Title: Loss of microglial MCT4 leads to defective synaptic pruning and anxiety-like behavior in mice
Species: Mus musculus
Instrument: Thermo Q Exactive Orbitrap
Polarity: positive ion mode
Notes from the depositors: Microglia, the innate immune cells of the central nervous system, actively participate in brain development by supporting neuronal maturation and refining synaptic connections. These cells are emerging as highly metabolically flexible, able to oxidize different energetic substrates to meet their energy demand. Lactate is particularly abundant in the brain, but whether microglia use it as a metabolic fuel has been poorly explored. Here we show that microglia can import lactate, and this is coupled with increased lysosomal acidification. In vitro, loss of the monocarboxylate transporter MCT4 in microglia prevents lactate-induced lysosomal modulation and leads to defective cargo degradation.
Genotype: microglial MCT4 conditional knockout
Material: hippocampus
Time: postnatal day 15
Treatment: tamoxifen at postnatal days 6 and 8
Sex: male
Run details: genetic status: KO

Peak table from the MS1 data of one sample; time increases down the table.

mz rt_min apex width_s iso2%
546.353 1.85 4.8e4 4 -
163.076 1.85 4.4e4 2 -
308.091 1.85 4.3e4 5 -
526.313 1.85 4.3e4 4 -
176.056 1.85 4.2e4 5 -
636.352 1.85 3.8e4 3 -
138.991 1.85 3.2e4 2 -
390.207 1.85 5.7e5 1 -
186.131 1.85 4.0e5 8 -
524.371 1.85 3.6e5 7 -
496.340 1.85 2.8e5 7 -
81.045 1.85 2.5e5 10 -
432.764 1.85 2.0e5 6 -
95.060 1.85 1.8e5 8 -
410.762 1.85 1.5e5 3 -
522.356 1.85 1.4e5 4 -
332.243 1.85 1.4e5 2 -
198.017 1.85 1.2e5 9 -
163.991 1.85 1.2e5 5 -
310.162 1.85 1.1e5 5 -
115.073 1.85 1.1e5 6 -
420.764 1.85 1.1e5 6 -
805.555 1.85 9.4e4 4 -
216.142 1.85 8.2e4 5 -
149.045 1.85 7.4e4 1 -
332.331 1.85 7.3e4 5 -
247.167 1.85 6.2e4 7 -
830.567 1.85 6.1e4 6 -
611.339 1.85 5.7e4 2 -
454.293 1.85 5.2e4 5 -
229.143 1.85 4.8e4 2 -
417.751 1.85 4.1e4 3 -
195.138 1.85 3.8e4 5 -
183.138 1.85 3.7e4 2 -
829.555 1.85 3.4e4 5 -
725.531 1.85 3.3e4 5 -
884.544 1.85 3.1e4 6 -
97.065 1.85 2.5e4 4 -
404.222 1.86 5.4e5 1 -
418.748 1.86 4.5e5 6 -
190.072 1.86 2.3e5 1 -
430.748 1.86 1.9e5 6 -
399.770 1.86 1.9e5 5 -
431.756 1.86 1.9e5 5 -
415.261 1.86 1.3e5 6 -
438.298 1.86 9.8e4 6 -
426.358 1.86 8.7e4 5 -
406.758 1.86 6.9e4 6 -
184.074 1.86 6.9e4 5 -
478.330 1.86 6.0e4 7 -
223.181 1.86 6.0e4 5 -
116.053 1.86 5.7e4 4 -
413.780 1.86 5.1e4 7 -
84.619 1.86 5.0e4 2 -
428.771 1.86 4.9e4 4 -
480.309 1.86 4.9e4 5 -
230.248 1.86 4.7e4 5 -
224.989 1.86 4.4e4 4 -
401.727 1.86 4.3e4 5 -
860.509 1.86 3.5e4 3 -
142.123 1.86 3.4e4 3 -
790.539 1.86 3.3e4 7 -
128.107 1.86 3.1e4 5 -
423.264 1.86 3.0e4 3 -
769.558 1.86 2.9e4 7 -
494.324 1.87 2.3e5 3 -
544.340 1.87 1.3e5 3 -
290.610 1.87 1.2e5 3 -
274.625 1.87 8.0e4 2 -
186.149 1.87 5.3e4 1 -
423.740 1.87 5.0e4 6 -
520.340 1.87 4.7e4 2 -
300.217 1.87 4.5e4 1 -
149.024 1.87 3.9e4 4 -
885.548 1.87 3.3e4 3 -
359.167 1.87 2.3e4 4 -
828.552 1.87 7.4e4 5 -
300.290 1.87 6.8e4 3 -
422.273 1.87 4.4e4 4 -
179.071 1.87 3.9e4 1 -
412.779 1.87 2.4e4 5 -
257.222 1.88 5.4e5 1 -
526.293 1.88 4.1e5 4 -
434.233 1.88 1.5e5 1 -
97.076 1.88 1.4e5 8 -
804.553 1.88 1.2e5 5 -
464.314 1.88 9.6e4 4 -
431.250 1.88 8.9e4 7 -
155.143 1.88 6.5e4 8 -
425.280 1.88 4.1e4 3 -
310.664 1.88 3.9e4 5 -
831.571 1.88 3.8e4 5 -
423.769 1.88 3.6e4 4 -
211.133 1.88 3.5e4 3 -
397.325 1.88 2.9e4 4 -
89.008 1.88 2.6e4 2 -
141.102 1.88 1.0e5 1 -
610.336 1.88 8.5e4 7 -
86.951 1.88 5.9e4 3 -
84.619 1.88 5.5e4 1 -
90.065 1.88 2.9e4 3 -
402.735 1.89 3.6e4 4 -
311.222 1.89 1.9e4 5 -
361.274 1.89 2.5e4 5 -
444.257 1.89 2.5e4 3 -
68.993 1.90 1.3e5 1 -
253.144 1.90 8.1e4 1 -
530.324 1.90 6.0e4 6 -
757.557 1.90 4.2e4 4 -
83.082 1.90 4.0e4 4 -
433.767 1.90 3.6e4 4 -
771.576 1.90 3.1e4 2 -
783.070 1.90 2.8e4 4 -
402.229 1.90 2.4e4 2 -
98.984 1.90 7.0e5 1 -
140.011 1.90 6.7e5 1 -
155.047 1.90 3.7e5 1 -
205.060 1.90 2.5e5 1 -
127.016 1.90 1.6e5 1 -
83.071 1.90 4.8e4 4 -
233.079 1.90 4.5e4 1 -
82.999 1.91 1.8e4 3 -
200.165 1.92 6.4e4 1 -
232.137 1.92 6.4e4 1 -
732.554 1.92 3.7e4 8 -
594.377 1.92 2.6e4 5 -
179.064 1.92 2.1e4 2 -
705.526 1.92 1.8e4 1 -
772.078 1.92 1.7e4 4 -
226.180 1.92 1.0e5 1 -
244.191 1.92 6.9e4 1 -
207.124 1.92 4.2e4 1 -
315.134 1.92 2.8e4 2 -
246.243 1.93 1.8e4 1 -
110.522 1.95 6.7e5 2 -
300.290 1.95 2.7e5 2 -
372.311 1.95 2.6e5 3 -
502.293 1.95 1.9e5 2 -
832.585 1.95 1.6e5 10 -
748.529 1.95 1.3e5 4 -
282.279 1.95 1.1e5 2 -
750.543 1.95 8.4e4 8 -
520.340 1.95 8.3e4 1 -
746.606 1.95 7.8e4 2 15
768.554 1.95 6.4e4 6 -
774.543 1.95 6.3e4 6 -
766.539 1.95 5.2e4 4 -
836.617 1.95 4.5e4 9 -
752.559 1.95 4.5e4 2 -
360.196 1.95 4.3e4 2 -
798.539 1.95 3.6e4 9 -
546.355 1.95 3.2e4 2 -
89.841 1.95 3.1e4 4 -
678.507 1.95 3.1e4 1 -
89.617 1.95 3.0e4 5 -
482.324 1.95 2.8e4 2 -
729.591 1.95 2.6e4 2 -
791.542 1.95 2.5e4 4 -
796.585 1.95 2.3e4 2 -
106.053 1.95 2.3e4 3 -
776.558 1.95 2.2e4 13 -
754.538 1.95 2.0e4 4 -
834.530 1.95 1.7e4 3 -
778.574 1.95 1.5e4 3 -
795.573 1.95 1.5e4 4 -
814.629 1.95 1.4e4 5 -
416.264 1.95 1.4e4 2 -
429.771 1.95 1.3e4 2 -
770.565 1.95 1.3e4 3 -
746.571 1.95 1.3e4 4 -
726.541 1.95 1.2e4 8 -
706.537 1.95 1.1e4 2 -
774.601 1.95 1.0e4 6 -
652.383 1.95 9.4e3 2 -
527.315 1.95 8.7e3 3 -
808.586 1.95 7.5e5 2 -
734.570 1.95 7.0e5 2 9
83.063 1.95 5.7e5 1 -
786.602 1.95 5.2e5 4 -
374.212 1.95 4.6e5 1 -
788.616 1.95 2.9e5 2 14
84.508 1.95 2.7e5 2 -
83.064 1.95 2.3e5 1 -
792.555 1.95 1.6e5 7 -
83.065 1.95 1.4e5 3 -
731.607 1.95 1.3e5 2 11
84.619 1.95 1.2e5 2 -
86.951 1.95 1.2e5 2 -
780.555 1.95 9.8e4 2 -
756.554 1.95 8.9e4 2 -
730.539 1.95 8.4e4 4 -
104.107 1.95 7.9e4 6 -
764.524 1.95 7.0e4 8 -
428.269 1.95 6.8e4 2 -
724.529 1.95 6.6e4 3 -
335.222 1.95 5.7e4 1 -
704.524 1.95 5.0e4 2 -
356.389 1.95 4.9e4 2 -
87.062 1.95 4.9e4 2 -
740.523 1.95 4.6e4 2 -
